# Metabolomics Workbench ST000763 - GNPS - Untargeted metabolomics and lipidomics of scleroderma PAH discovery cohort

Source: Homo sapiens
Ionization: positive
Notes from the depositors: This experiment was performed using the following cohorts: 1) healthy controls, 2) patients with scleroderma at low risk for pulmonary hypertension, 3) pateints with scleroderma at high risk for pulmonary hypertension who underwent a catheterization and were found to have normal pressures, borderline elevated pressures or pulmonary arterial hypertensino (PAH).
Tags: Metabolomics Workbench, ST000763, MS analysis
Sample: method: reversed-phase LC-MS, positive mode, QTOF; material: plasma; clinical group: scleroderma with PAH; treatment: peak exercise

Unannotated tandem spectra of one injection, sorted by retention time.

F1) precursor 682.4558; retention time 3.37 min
59.0628 11
353.1902 6
531.2782 5
581.2825 16
637.3426 92
665.3505 9
682.4471 100

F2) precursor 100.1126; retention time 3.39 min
53.0418 5
55.0580 100
83.0878 68
100.1143 58

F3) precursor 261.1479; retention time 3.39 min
54.9862 9
74.0993 5
98.9763 100
99.0071 4
99.9805 28
140.0038 21
141.0037 39
158.9964 13
159.0365 24
160.0005 8
160.0364 36
201.0574 27
201.1210 4
220.1028 7
243.2090 9

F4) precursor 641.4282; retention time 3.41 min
59.0631 6
219.1735 100
361.2258 13
361.2542 6
450.3233 6
458.3829 6
458.4026 22
581.2356 7
581.3054 17
582.3973 19
583.2524 21
623.4583 7
624.4066 7
624.4437 10
624.4807 7

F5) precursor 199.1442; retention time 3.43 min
54.9870 5
57.9380 5
72.0495 7
74.1011 5
87.0571 8
98.9595 11
98.9745 30
100.0735 5
116.9488 10
126.0951 5
140.0018 9
157.0981 18
157.1315 4
157.9740 26
157.9960 4
158.0106 17
180.9815 7
199.1457 100

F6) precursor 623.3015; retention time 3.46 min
59.0625 8
100.1120 2
101.1171 1
165.0929 2
233.0783 1
413.2694 1
519.1821 1
542.4719 1
559.4734 1
561.1439 4
563.2156 12
563.4008 3
579.1566 1
579.2484 1
588.4871 1
588.5247 1
606.4780 3
623.3018 100

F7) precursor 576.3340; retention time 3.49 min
119.0846 25
133.0654 7
263.1241 8
263.1327 6
307.1223 5
397.2023 17
411.1816 15
531.2738 100
541.4683 5
559.3839 12
559.4745 11
576.3320 90

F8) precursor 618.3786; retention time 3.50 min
88.0761 4
88.1135 16
119.0826 2
133.0632 1
282.2511 1
411.1800 3
531.2755 9
558.3845 1
618.3706 100

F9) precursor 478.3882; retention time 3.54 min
88.0766 17
88.1133 76
478.3817 100

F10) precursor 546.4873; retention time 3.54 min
55.0580 2
100.1130 43
428.3567 3
429.3651 13
446.3809 2
447.3797 7
511.3581 4
511.4060 2
512.3459 8
528.4883 2
529.3610 4
529.4069 4
529.4278 2
546.4893 100

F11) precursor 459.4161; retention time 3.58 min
59.0631 47
88.1156 6
100.1097 3
101.1179 3
250.9961 3
279.2154 3
301.1420 2
325.2272 4
339.2147 2
376.2318 4
459.4167 100

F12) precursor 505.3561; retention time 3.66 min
59.0627 100
115.0844 8
134.0771 8
422.2344 30
447.3801 56

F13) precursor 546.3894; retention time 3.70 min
59.0688 4
83.0861 3
100.1135 31
111.1199 2
380.1700 4
391.3929 3
418.1639 3
446.3854 5
447.3819 8
528.4866 2
529.2591 2
529.3517 3
546.3961 100

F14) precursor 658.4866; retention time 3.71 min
100.1144 6
177.0910 23
459.2422 2
459.2639 3
473.2578 2
538.3358 2
559.2944 6
598.4145 4
598.4399 8
622.4415 2
641.5015 2
658.4858 100

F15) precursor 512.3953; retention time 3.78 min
155.0685 3
177.0900 8
323.3318 4
327.2017 19
335.3327 4
363.3275 5
379.3541 19
381.3385 4
389.3424 7
413.3407 3
421.3668 32
431.3558 5
433.3723 4
449.3607 15
467.3708 16
477.3600 18
495.3666 21
512.4027 100

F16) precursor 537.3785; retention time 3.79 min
59.0638 8
69.0330 4
100.1117 5
129.0554 14
147.0655 12
239.2400 5
281.0488 5
385.2935 96
403.3041 98
519.3685 5
519.3878 5
519.4376 8
520.1310 7
537.3782 100

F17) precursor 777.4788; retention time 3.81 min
163.1121 6
179.1055 12
217.1583 7
219.1737 61
468.2127 8
470.2347 5
524.2737 25
536.2062 4
592.2581 10
630.3053 3
630.3229 4
648.3286 51
686.3767 9
704.3622 3
704.3972 20
742.4459 12
760.4382 4
777.4800 100

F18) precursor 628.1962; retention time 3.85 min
207.0321 7
223.0630 24
266.9991 21
281.0513 17
297.0820 8
341.0176 19
355.0700 90
371.1013 100
429.0878 18
445.1195 25
593.1595 10
611.1719 6
628.1942 77

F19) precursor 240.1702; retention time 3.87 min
84.0826 6
85.0411 46
127.0867 100
149.0243 8
157.0954 9
180.9779 11
195.1174 8
198.0891 17
198.1209 8
198.1597 6
223.1162 7
223.1621 5
240.1686 36

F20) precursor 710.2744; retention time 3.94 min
55.0559 2
59.0621 3
100.1121 21
135.0651 1
411.1802 2
599.0160 6
606.2330 2
611.2894 2
625.3914 3
625.4227 5
648.1916 2
650.1317 3
665.3524 6
665.4180 3
666.2983 3
666.3914 3
666.4228 6
710.2769 100

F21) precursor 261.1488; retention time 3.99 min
98.9755 100
99.9801 47
100.9753 7
131.0894 11
140.0034 22
141.0040 24
148.0750 6
158.9956 24
159.0327 20
160.0012 23
160.0350 42
162.0679 8
177.0586 7
178.0525 9
178.0704 7
201.0647 29
201.0992 12
219.0888 15

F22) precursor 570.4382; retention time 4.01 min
133.0655 2
133.0875 2
177.0902 40
180.1521 3
254.2110 3
255.2392 2
371.2111 8
385.2001 3
471.2776 4
489.4703 18
499.4436 2
507.4711 6
517.4557 8
535.4645 9
535.4886 3
553.4763 18
553.5158 2
570.4317 100

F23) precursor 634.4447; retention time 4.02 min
59.0607 1
100.1143 6
119.0844 2
173.0930 1
184.0717 1
207.1709 2
325.2467 1
401.2714 6
535.3282 1
617.4279 3
634.4489 100

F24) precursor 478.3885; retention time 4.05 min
88.0765 21
88.1133 100
478.3841 98

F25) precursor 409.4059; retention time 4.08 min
71.0863 4
149.0236 100
150.0258 44
167.0337 16
168.0391 7
279.1597 8
280.1651 13
392.2892 90

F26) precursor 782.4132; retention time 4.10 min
88.1136 1
184.0721 11
611.4633 1
683.3566 1
695.3370 2
722.1965 1
723.5048 1
738.3662 1
782.4116 100

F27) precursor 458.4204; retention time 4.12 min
88.0786 34
88.1140 100
100.1127 6
281.2582 8
282.2548 6
398.3421 7
423.3842 7
441.3966 7
458.4190 99

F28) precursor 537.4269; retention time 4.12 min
59.0635 13
100.1055 4
281.0511 2
282.0553 4
327.9605 3
337.2047 2
403.3126 2
417.1495 3
417.2864 5
433.2868 6
433.3150 5
450.2818 1
477.3175 17
477.3619 5
479.3504 1
519.3388 2
537.4261 100

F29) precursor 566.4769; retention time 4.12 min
88.1137 14
369.3506 100
479.3771 17
548.3877 5
566.4810 48

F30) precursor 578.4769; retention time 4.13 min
419.3505 10
461.3621 6
479.3715 41
525.4633 8
543.4745 20
561.4857 100

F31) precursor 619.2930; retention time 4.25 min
59.0702 1
117.0094 3
249.0281 1
321.2336 2
361.1594 1
407.1241 1
533.2161 3
563.2390 8
589.2732 10
589.2955 8
619.2939 100

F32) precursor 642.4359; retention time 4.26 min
100.1122 8
119.0845 17
211.2048 17
357.2635 51
473.3237 11
491.3297 46
625.4145 100

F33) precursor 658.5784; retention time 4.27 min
100.1132 28
119.0845 3
133.0880 2
473.2477 6
518.7826 3
559.4792 2
597.4268 6
598.3891 5
598.4206 38
599.4366 4
600.3976 3
641.4109 11
641.4985 2
647.4922 3
647.5062 4
658.5743 100

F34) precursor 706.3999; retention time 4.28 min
88.1130 7
100.1105 3
101.1154 1
184.0756 10
287.2310 1
414.3040 9
415.3041 9
542.2130 4
606.3278 3
607.3237 5
645.2726 4
646.2923 4
646.3209 2
648.5208 11
670.5021 3
689.3372 3
689.4614 2
706.3961 100

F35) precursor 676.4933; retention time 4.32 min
100.1140 9
184.0739 2
577.3937 3
616.1757 40
640.4222 2
658.4251 2
659.5139 2
676.4932 100

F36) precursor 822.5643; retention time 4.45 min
184.0729 13
350.1709 5
351.1756 3
569.3430 4
787.5055 17
804.5527 68
822.5577 100

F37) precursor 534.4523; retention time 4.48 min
55.0624 6
100.1136 22
121.0979 4
369.0156 6
377.0896 7
397.0464 20
418.1728 7
433.1475 16
435.2467 5
435.3467 78
439.1255 18
452.3755 5
452.4025 5
474.2626 11
474.2930 7
475.3040 7
517.2345 11
534.4490 100

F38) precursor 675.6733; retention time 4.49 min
184.0728 58
185.0760 19
186.0774 8
303.3024 5
321.3138 11
338.3417 100
675.6749 40

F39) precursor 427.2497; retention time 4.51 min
88.1139 2
100.1139 5
101.1150 3
128.9532 1
162.9588 1
164.9844 15
179.0009 18
219.0325 1
247.0618 10
261.0761 4
262.9798 1
323.0311 1
355.8629 2
392.4012 2
410.2786 1
410.3529 2
410.4067 2
427.2531 100

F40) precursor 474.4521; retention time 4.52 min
147.0201 12
165.0301 5
229.0023 4
361.0959 5
362.0996 9
417.1588 26
418.1624 100

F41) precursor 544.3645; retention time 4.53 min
83.0869 2
100.1129 44
154.1238 2
184.0787 2
198.9755 4
417.1558 4
459.3737 3
509.3402 16
509.3680 4
509.4158 3
526.3566 2
527.4581 5
544.3663 100

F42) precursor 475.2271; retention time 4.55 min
147.0200 7
362.0985 5
363.1016 7
417.1599 6
418.1609 28
419.1653 100
475.2281 64

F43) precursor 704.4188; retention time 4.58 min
184.0721 5
605.3127 100
644.2943 52
704.4183 53

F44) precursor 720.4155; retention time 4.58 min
83.0868 1
100.1129 16
509.1814 1
565.2448 1
621.3098 16
718.1126 1
720.4120 100

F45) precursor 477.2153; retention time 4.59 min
215.1431 10
223.0524 15
271.2054 16
279.1142 25
305.0357 13
335.1773 55
361.0969 35
417.1594 100

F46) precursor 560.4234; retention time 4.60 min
88.1126 18
100.1138 1
361.1923 3
417.2559 8
473.3250 7
473.3437 1
507.4140 1
524.4513 4
543.3029 2
543.3276 1
543.4724 1
560.4208 100

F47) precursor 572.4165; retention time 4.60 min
100.1126 13
279.1289 2
305.0250 2
335.1788 1
361.1812 2
361.1959 4
417.1617 10
417.2510 7
451.3504 3
473.3218 27
519.4675 3
537.3254 8
537.4605 2
555.4445 4
570.6328 1
572.4190 100

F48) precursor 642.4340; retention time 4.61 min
512.1953 9
513.1960 10
568.2547 4
569.2573 11
624.3180 4
625.3196 100
625.4075 5

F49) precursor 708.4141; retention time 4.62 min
88.0765 9
88.1132 100
509.1838 6
565.2455 5
621.3090 55
706.1453 7

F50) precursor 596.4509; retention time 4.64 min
151.0753 34
417.3696 100
441.3702 9
525.4632 4
543.3954 7
543.4756 19
561.4824 13
579.4965 7
596.4503 91

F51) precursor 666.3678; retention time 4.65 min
509.1849 13
565.2468 10
621.3087 100
666.3661 70

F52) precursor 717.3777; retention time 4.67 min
97.0769 32
184.0737 61
621.2971 3
643.2739 5
643.2922 3
681.5303 4
699.5552 4
717.3777 100

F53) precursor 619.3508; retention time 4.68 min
184.0760 31
431.1299 100
509.1928 69
601.4372 56

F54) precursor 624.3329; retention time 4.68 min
223.0518 10
224.0545 11
225.0577 9
272.2083 8
273.2134 7
280.1186 9
281.1197 9
336.1822 11
337.1816 10
338.1852 8
454.1257 7
455.1308 23
456.1354 20
510.1863 13
511.1897 63
512.1931 100
567.2543 27
568.2564 81

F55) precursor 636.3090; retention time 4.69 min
265.0962 7
335.1892 6
337.1534 12
509.1786 11
565.2433 21
565.2640 32
619.2944 89
621.2778 12
621.3100 100
636.3135 19

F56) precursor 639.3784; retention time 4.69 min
223.0512 5
271.2058 4
272.2086 6
279.1142 6
280.1176 5
335.1770 7
336.1805 9
453.1212 7
454.1252 10
509.1835 16
510.1866 24
565.2468 9
566.2490 34
621.3098 6
622.3110 100

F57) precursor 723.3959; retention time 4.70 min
100.1126 9
101.1143 6
102.1291 47
103.1316 9
510.1865 5
566.2480 5
621.3100 20
622.3138 100
624.3196 7

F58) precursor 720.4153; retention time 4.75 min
83.0870 1
100.1132 16
184.0731 1
509.1844 1
565.2480 1
621.3109 14
718.1141 1
720.4139 100

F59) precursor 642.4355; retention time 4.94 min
105.0713 11
385.2966 7
505.3543 7
625.3289 7
625.4052 100
642.4372 69

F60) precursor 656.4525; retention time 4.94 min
119.0859 24
309.0520 4
383.2398 12
467.3713 11
505.3394 7
639.4218 100
656.4551 73

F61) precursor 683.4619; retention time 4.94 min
59.0620 5
215.1426 2
384.2465 5
409.2669 1
494.3973 8
500.4481 7
511.1814 11
545.2668 2
584.2495 7
621.2808 2
623.3144 31
623.4424 12
624.3241 2
624.4352 2
666.3270 3
683.4613 100

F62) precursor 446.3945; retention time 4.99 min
123.1255 5
139.0776 12
149.1318 8
165.0899 44
204.1084 7
279.2638 9
290.2889 6
308.3001 28
418.3812 10
428.3880 100
429.3708 35

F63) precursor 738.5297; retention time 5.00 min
88.1135 2
100.1131 3
118.1250 4
184.0737 9
185.0745 1
429.3779 1
454.3021 1
505.3458 1
580.5569 1
639.4060 1
639.4296 2
651.3860 2
685.4951 1
697.5332 1
703.4128 1
721.4992 1
736.1190 1
738.5388 100

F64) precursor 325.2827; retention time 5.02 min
88.1114 34
88.1217 6
100.1137 16
127.0833 5
141.0727 6
180.1730 19
181.0530 9
182.1181 5
208.1706 44
223.1071 16
224.1212 8
224.1333 6
226.1823 10
242.1864 9
266.1165 14
283.1825 13
308.2600 7
325.2844 100

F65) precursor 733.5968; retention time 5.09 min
184.0735 28
675.5438 100
733.5975 17

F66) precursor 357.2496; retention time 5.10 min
79.0541 3
100.1185 3
118.9208 4
162.9483 26
163.9583 2
184.0784 4
222.0191 7
236.2371 10
256.1723 2
264.2672 6
266.1749 2
294.2082 2
296.9538 2
339.2445 5
340.2565 2
348.2462 39
357.2503 100

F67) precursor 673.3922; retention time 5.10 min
184.0737 100
574.3801 7
574.4047 45

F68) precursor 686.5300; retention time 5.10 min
184.0737 31
474.4649 6
514.4599 17
638.4524 39
675.5427 100
676.5537 4
686.5286 46

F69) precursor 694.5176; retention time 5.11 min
74.1009 1
253.2504 1
280.2631 1
448.7854 1
474.4629 5
492.4783 8
579.5372 17
624.4141 1
654.4149 2
664.9836 6
694.5158 100

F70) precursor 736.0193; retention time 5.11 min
184.0740 16
185.0721 6
444.2202 6
514.4589 15
515.4583 6
638.4535 31
639.4457 7
675.5230 14
675.5461 14
676.4770 12
676.5411 13
677.5544 53
697.5264 74
698.5248 19
705.5130 9
706.0029 44
714.4370 8
736.0126 100

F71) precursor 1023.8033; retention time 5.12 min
184.0754 12
638.4525 11
675.5408 81
697.5192 78
698.5215 11
778.0623 4
1005.6468 14
1005.7044 4
1023.7907 100

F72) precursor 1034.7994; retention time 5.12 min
638.4512 15
697.5250 100
1034.7911 72

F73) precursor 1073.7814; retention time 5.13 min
638.4392 7
676.5542 4
697.5212 63
698.5212 24
699.5371 7
774.5087 3
775.5201 4
1042.7684 27
1042.8235 3
1073.7776 100

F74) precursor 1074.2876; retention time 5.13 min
638.4258 4
638.4536 9
697.5253 63
698.5327 22
699.5300 5
776.4728 4
1013.7484 3
1043.2772 19
1053.9915 3
1074.2750 100
